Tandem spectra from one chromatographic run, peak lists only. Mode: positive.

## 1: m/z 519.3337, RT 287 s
164.116	10
181.084	9
207.064	13
211.134	7
239.145	11
243.164	13
245.154	8
249.149	8
253.144	8
261.111	9
271.197	8
281.130	10
281.166	11
319.934	8
323.210	9
339.913	10
376.994	9
383.238	11
397.216	10
419.205	9
465.357	7
467.288	8
468.281	9
502.335	8
516.201	8
517.235	13
517.309	26
519.327	100

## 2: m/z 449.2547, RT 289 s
125.091	14
133.097	13
166.058	15
181.128	19
191.105	13
195.029	12
203.145	14
211.002	17
216.059	14
223.009	15
232.097	15
234.139	14
237.123	17
246.120	14
251.123	12
257.169	19
265.101	17
294.176	17
306.147	15
319.184	21
342.054	12
351.179	12
375.176	14
415.244	25
433.242	21
447.217	31
447.321	33
449.248	100

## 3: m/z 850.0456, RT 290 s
203.983	6
211.143	6
234.960	6
248.922	7
269.150	7
273.142	6
283.086	6
319.928	7
321.132	5
339.943	6
341.937	5
359.955	7
389.213	7
411.968	6
416.952	6
421.256	5
429.967	8
455.260	5
460.986	5
502.998	5
523.963	8
547.357	5
655.984	6
675.968	8
808.001	100
808.998	15
848.475	5
850.047	32

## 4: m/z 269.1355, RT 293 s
122.102	6
123.113	7
177.052	6
183.100	5
186.993	4
195.146	3
211.094	5
216.983	5
229.213	5
233.144	4
251.160	7
251.212	5
267.128	5
267.154	5
269.136	100

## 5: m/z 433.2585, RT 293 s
109.100	11
125.059	8
153.056	10
163.073	7
163.104	11
181.015	8
190.096	9
193.121	13
195.093	8
207.102	8
209.075	8
245.132	12
251.129	10
263.120	10
273.185	8
279.166	11
290.175	8
317.131	8
317.212	9
327.196	10
359.207	8
396.282	14
399.250	8
415.204	10
415.242	10
431.251	13
431.291	9
433.258	100

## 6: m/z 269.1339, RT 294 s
95.084	7
133.095	12
167.109	13
167.144	7
192.106	9
211.214	11
236.210	5
250.149	4
267.157	8
269.134	100

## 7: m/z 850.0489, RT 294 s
144.093	5
184.073	5
193.121	7
221.115	5
236.128	5
291.939	6
319.217	6
319.936	8
321.135	5
323.191	5
329.972	5
345.080	5
359.943	7
370.979	5
431.957	8
460.984	4
461.990	5
471.966	6
493.272	7
511.288	6
539.076	5
808.002	100
808.998	18
810.027	5
813.241	5
831.417	6
846.440	7
850.047	24

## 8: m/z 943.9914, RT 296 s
99.078	16
175.075	15
201.046	19
259.018	25
263.171	16
267.164	16
300.134	22
306.121	21
360.112	16
375.175	19
375.211	11
375.254	17
402.232	16
413.225	12
419.258	10
439.000	11
457.242	15
479.226	15
483.188	14
510.256	11
526.297	13
528.357	13
543.186	11
547.355	15
566.187	19
697.272	18
942.352	10
943.989	100

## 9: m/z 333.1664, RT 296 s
105.038	33
149.056	100
151.070	30
167.106	50
187.115	35
191.174	27
200.969	45
205.072	13
223.091	82
223.820	13
249.046	27
254.990	24
267.270	10
285.100	32
298.188	17
317.045	29
317.234	28
331.148	37
331.194	30

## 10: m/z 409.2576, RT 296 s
127.074	11
133.103	16
143.099	10
155.104	9
157.086	12
171.122	14
205.136	16
227.053	11
261.122	4
274.153	7
281.112	9
283.156	7
292.180	11
311.180	6
321.206	11
331.054	17
339.212	7
347.314	9
386.230	7
390.239	10
392.241	9
407.204	7
407.240	21
409.252	100

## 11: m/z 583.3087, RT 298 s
81.069	9
97.061	7
97.105	11
159.116	8
167.068	10
168.061	8
189.132	6
190.121	7
194.080	8
209.153	8
211.090	10
245.142	9
259.169	9
281.137	7
297.042	8
299.227	8
339.204	9
345.179	7
356.201	9
396.211	8
409.225	18
410.232	6
478.286	7
540.304	8
580.351	14
581.255	8
581.298	17
583.315	100

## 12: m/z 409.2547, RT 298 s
95.045	8
98.062	14
121.065	15
123.045	9
147.113	12
165.130	11
181.083	6
193.128	6
208.106	10
217.161	7
223.127	6
230.142	8
235.178	9
241.165	10
250.143	12
273.223	12
277.215	7
281.199	10
295.872	9
309.160	9
332.166	8
348.221	6
364.218	9
373.189	6
393.270	9
407.280	6
409.256	100

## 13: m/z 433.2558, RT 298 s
153.050	32
163.076	31
179.106	31
183.102	45
210.963	31
214.148	28
218.036	35
229.114	37
249.191	33
255.138	32
261.078	31
261.152	85
267.099	29
267.163	29
279.118	43
281.130	25
288.129	40
290.177	26
294.188	33
319.216	32
324.151	34
351.219	48
397.168	24
397.203	33
399.272	39
417.318	24
431.235	61
433.249	100

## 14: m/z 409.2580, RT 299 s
125.096	66
169.100	61
175.074	33
181.100	34
183.105	28
185.154	39
203.130	41
213.168	50
241.105	58
267.157	63
311.187	32
320.202	34
329.221	33
373.211	18
389.240	30
391.215	29
398.231	60
407.199	100
407.248	71
407.322	32

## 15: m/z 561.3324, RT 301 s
96.056	27
99.041	18
111.077	26
145.054	21
165.091	24
170.116	18
205.076	18
247.087	18
248.054	21
264.117	21
292.308	22
303.186	21
305.173	21
341.198	22
355.194	22
369.110	20
371.737	17
375.212	22
400.218	23
401.233	26
471.233	18
525.335	19
528.344	20
543.316	38
544.309	23
559.320	53
559.425	23
561.332	100

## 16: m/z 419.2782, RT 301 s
91.052	16
123.037	15
135.081	6
148.110	12
177.089	8
208.144	13
227.127	13
233.111	22
235.142	16
242.072	8
245.137	11
249.052	12
249.252	5
321.128	8
331.213	10
333.160	7
333.239	13
349.900	4
361.195	11
364.226	7
391.142	14
399.082	19
402.270	9
402.314	11
403.806	4
417.188	16
417.220	24
419.274	100

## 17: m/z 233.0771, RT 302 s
109.096	3
175.055	3
204.023	4
233.077	100

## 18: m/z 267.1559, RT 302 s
187.076	8
189.126	17
227.100	19
241.063	15
251.158	10
267.153	100

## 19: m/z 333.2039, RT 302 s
99.041	18
101.062	15
149.059	47
203.179	10
217.113	11
241.091	17
241.159	19
250.149	11
251.194	18
274.175	16
281.203	24
291.201	14
296.052	8
299.153	11
313.263	6
333.200	100

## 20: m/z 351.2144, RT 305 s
167.010	14
177.090	9
180.130	10
189.109	14
219.084	12
251.093	9
259.206	7
276.755	4
289.175	9
291.198	6
307.122	9
330.158	9
331.176	6
335.220	5
349.032	8
349.193	26
349.236	23
351.211	100

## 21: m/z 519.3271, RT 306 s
106.024	22
143.111	16
205.126	15
221.150	16
233.070	19
241.150	21
243.107	20
276.168	18
277.176	17
292.176	20
294.221	15
305.142	17
312.168	18
315.208	16
319.189	29
343.082	19
357.188	19
399.207	16
407.206	15
421.299	16
429.259	17
435.239	23
499.319	18
501.280	20
516.183	21
517.276	34
517.314	89
519.322	100

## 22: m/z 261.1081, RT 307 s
153.006	10
154.939	14
201.046	11
205.192	12
219.137	10
221.073	8
243.211	4
261.106	100

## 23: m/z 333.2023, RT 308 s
149.058	100
179.036	77
207.058	49
233.138	77
248.087	47
255.123	78
279.953	13
312.102	26
316.244	52
331.111	31

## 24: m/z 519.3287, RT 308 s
141.054	13
168.004	9
179.068	12
191.108	10
193.084	10
199.136	11
201.168	11
225.073	13
228.909	11
236.143	11
249.126	11
253.107	10
285.187	10
297.093	10
308.153	9
335.223	12
357.170	14
359.255	9
375.203	13
417.246	10
433.942	22
449.299	13
457.164	10
459.241	11
487.310	13
517.306	33
517.341	32
519.326	100

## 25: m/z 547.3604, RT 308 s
111.075	42
115.959	22
125.065	38
193.089	23
194.122	29
207.103	26
210.119	24
217.107	25
233.105	20
250.151	23
261.106	22
264.193	20
275.081	20
281.188	19
287.173	19
309.165	26
321.167	27
337.210	31
338.101	26
368.239	19
407.204	19
431.274	29
493.382	19
526.472	22
544.327	21
545.292	56
545.342	91
547.361	100

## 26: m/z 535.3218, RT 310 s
98.103	19
115.111	23
125.093	40
151.116	25
191.064	18
192.076	25
193.155	19
209.081	44
215.080	19
221.109	24
225.109	17
277.187	17
280.166	23
291.180	25
303.187	23
319.193	22
347.212	22
360.045	25
371.111	17
388.226	24
494.345	23
496.363	26
500.280	17
518.318	33
519.383	21
533.203	100
533.262	42
533.322	61

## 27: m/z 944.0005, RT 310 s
135.081	14
180.042	26
213.154	14
241.143	17
283.168	13
313.121	13
317.088	13
327.091	16
339.208	12
353.122	13
379.214	20
397.164	13
433.258	22
452.253	13
453.171	15
506.322	12
525.332	12
531.371	13
555.307	19
611.253	21
627.253	13
631.320	32
635.268	13
639.401	13
727.385	15
743.471	13
941.508	18
943.990	100

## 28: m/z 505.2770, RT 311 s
95.084	17
143.114	14
157.100	16
167.108	15
172.130	20
177.165	15
184.060	13
208.168	12
228.133	11
304.090	14
311.216	18
315.184	12
317.170	86
324.227	19
349.196	11
352.211	14
379.248	16
396.181	15
405.124	12
419.285	15
445.303	10
485.319	20
490.179	11
497.250	14
502.329	23
503.191	14
503.323	83
505.275	100

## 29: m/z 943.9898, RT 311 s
105.066	17
139.051	19
177.065	14
183.102	21
200.043	13
201.134	19
205.123	16
239.129	16
267.741	23
297.104	14
319.144	15
345.210	19
356.134	17
399.267	14
437.258	13
438.188	17
463.262	12
470.268	14
477.286	21
489.113	16
500.216	15
566.314	15
573.210	15
639.069	17
718.318	15
851.365	15
907.322	17
943.995	100

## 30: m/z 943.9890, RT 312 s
98.099	12
123.048	23
184.118	11
219.145	23
249.155	15
275.201	14
291.153	14
293.110	12
304.232	13
331.159	14
355.172	12
389.205	14
433.260	15
437.182	54
471.042	14
479.047	14
504.206	16
504.343	12
513.329	12
527.238	11
527.335	26
529.301	23
530.309	13
532.363	27
533.309	16
660.163	12
723.180	12
944.001	100

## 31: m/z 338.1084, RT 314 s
82.071	19
160.039	14
185.121	20
198.155	22
239.055	13
300.160	15
319.224	14
320.196	16
332.220	17
336.219	19
338.110	100

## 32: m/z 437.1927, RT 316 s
95.091	9
113.060	6
159.122	11
167.153	12
186.131	9
216.163	10
225.106	8
225.224	8
240.169	8
243.106	5
253.146	6
277.220	7
279.087	7
293.197	6
295.067	7
305.032	6
316.194	8
335.164	7
363.226	6
376.211	6
377.197	15
378.195	6
401.043	9
403.322	7
404.319	6
435.266	7
435.304	7
437.198	100

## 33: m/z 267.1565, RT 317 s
93.073	7
97.968	8
160.059	2
207.095	6
209.126	6
248.207	9
249.144	3
249.164	2
267.155	100

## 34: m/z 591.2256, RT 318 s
124.042	24
137.060	100
159.112	21
171.079	39
175.074	43
189.092	79
200.101	24
203.104	66
205.050	46
207.064	23
213.120	21
246.149	24
247.060	98
248.064	58
275.134	21
277.132	30
286.111	21
295.142	39
325.217	24
327.122	26
327.159	80
335.224	36
349.207	36
391.162	26
457.252	22
555.320	22
575.322	25
589.326	90

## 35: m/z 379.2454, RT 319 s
139.077	4
165.132	5
177.100	4
181.127	4
184.101	5
209.129	6
211.030	3
245.076	5
251.023	6
268.212	3
269.111	4
287.050	4
287.101	6
293.166	3
293.202	3
315.215	3
323.260	4
333.176	1
350.089	4
377.192	5
377.221	7
377.263	8
379.244	100

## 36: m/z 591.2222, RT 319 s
99.079	13
125.092	14
137.057	57
157.059	13
160.056	15
165.088	29
173.101	12
183.100	21
189.090	23
201.092	12
203.107	23
204.108	14
205.045	14
206.048	14
247.060	100
248.063	27
250.144	10
277.144	12
279.163	15
291.149	14
295.132	24
327.159	31
335.216	15
571.352	15
588.395	13
589.333	37
589.406	37
591.223	15

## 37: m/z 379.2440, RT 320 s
111.084	8
159.077	7
171.121	4
172.109	2
195.090	5
196.120	7
223.067	6
239.132	11
264.169	2
267.168	5
275.155	6
323.190	4
344.270	8
363.265	8
377.229	11
379.242	100

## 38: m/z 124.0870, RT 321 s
113.963	12
124.087	100

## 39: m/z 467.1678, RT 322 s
161.019	23
161.131	18
163.078	26
163.105	21
167.031	20
178.123	18
189.124	26
203.105	100
205.043	29
207.102	23
208.069	17
212.135	19
219.106	28
227.113	26
233.093	18
235.139	23
239.181	19
257.060	19
264.236	22
291.134	20
295.188	18
321.132	17
341.199	22
360.257	18
375.163	19
447.287	34
447.336	20
465.282	40

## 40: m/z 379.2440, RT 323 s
81.065	11
109.097	18
119.083	19
137.093	12
157.104	20
173.130	14
176.115	21
205.122	29
219.090	18
235.131	14
237.172	14
240.169	23
247.057	11
275.162	18
280.161	20
301.173	16
319.184	16
325.214	12
333.195	14
338.109	14
339.022	17
343.271	23
357.084	14
361.287	16
363.247	13
377.224	28
377.265	11
379.243	100

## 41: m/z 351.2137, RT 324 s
95.084	18
123.081	18
125.022	18
162.136	17
181.134	7
184.061	12
193.083	6
196.145	26
202.109	16
215.026	9
223.127	15
235.155	10
237.073	20
244.130	15
250.123	16
291.159	14
315.189	17
315.227	18
325.149	13
328.162	12
331.188	13
332.189	3
349.243	11
351.216	100

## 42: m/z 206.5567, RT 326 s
105.033	100
133.974	12
150.978	11
160.992	17
179.001	24
195.006	14
197.006	8

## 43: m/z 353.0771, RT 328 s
105.033	23
121.062	9
139.073	7
149.128	11
150.065	11
155.101	13
162.095	11
185.116	14
205.152	5
224.127	15
241.200	5
253.124	15
310.184	16
319.218	12
331.328	13
333.210	10
333.232	13
335.181	13
351.234	26
353.077	100

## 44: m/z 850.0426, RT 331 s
162.955	10
178.127	9
184.068	9
199.105	9
253.148	10
267.942	13
299.927	17
317.944	12
319.927	12
339.939	13
340.912	10
420.270	10
431.962	11
451.938	14
487.283	10
491.279	9
560.881	11
563.979	23
594.355	10
655.964	10
656.958	16
675.973	20
679.443	9
685.296	9
807.989	100
808.989	18
809.030	15
847.465	12

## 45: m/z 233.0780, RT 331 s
119.083	12
189.130	10
233.077	100

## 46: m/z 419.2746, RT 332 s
173.115	9
187.155	8
193.041	11
227.177	10
233.079	8
233.188	7
248.129	5
253.203	7
255.100	6
297.155	5
342.242	9
343.197	6
347.256	2
373.156	8
375.209	5
385.087	5
399.202	3
402.281	11
403.241	8
417.229	6
417.267	6
419.271	100

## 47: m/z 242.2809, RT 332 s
111.081	81
149.124	70
167.138	63
184.171	100
205.188	33
227.128	71

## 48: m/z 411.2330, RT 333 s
93.073	7
95.088	6
97.066	10
111.116	4
119.086	8
123.044	8
125.098	10
143.104	9
149.168	3
163.042	9
169.098	8
185.010	6
209.111	7
211.014	8
233.074	4
241.190	7
273.091	5
315.158	5
337.156	4
351.211	6
352.215	5
369.192	8
379.277	7
393.273	10
409.245	5
411.233	100

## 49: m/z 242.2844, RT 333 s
95.082	6
109.103	11
179.141	5
203.055	9
224.207	11
242.287	100

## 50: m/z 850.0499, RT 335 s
97.066	9
157.105	10
173.993	14
184.075	13
185.073	14
215.976	9
229.913	11
247.164	11
267.124	8
285.046	8
319.222	11
337.071	9
339.949	8
353.227	11
389.111	8
400.318	8
411.957	13
498.967	10
511.348	11
543.955	12
544.958	12
627.304	8
675.973	23
808.008	100
809.011	10
847.470	13
848.522	9
850.053	32

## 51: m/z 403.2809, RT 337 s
191.136	7
193.085	11
225.165	10
231.114	9
241.225	3
285.091	9
287.120	9
314.189	7
316.191	10
351.192	11
356.273	7
367.314	11
368.269	8
379.175	13
380.155	10
383.161	16
386.273	10
401.190	6
403.277	100

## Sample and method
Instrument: maXis
Study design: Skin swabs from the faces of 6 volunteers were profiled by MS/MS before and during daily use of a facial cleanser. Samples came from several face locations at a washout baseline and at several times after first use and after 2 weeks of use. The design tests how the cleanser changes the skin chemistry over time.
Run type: blank
Study: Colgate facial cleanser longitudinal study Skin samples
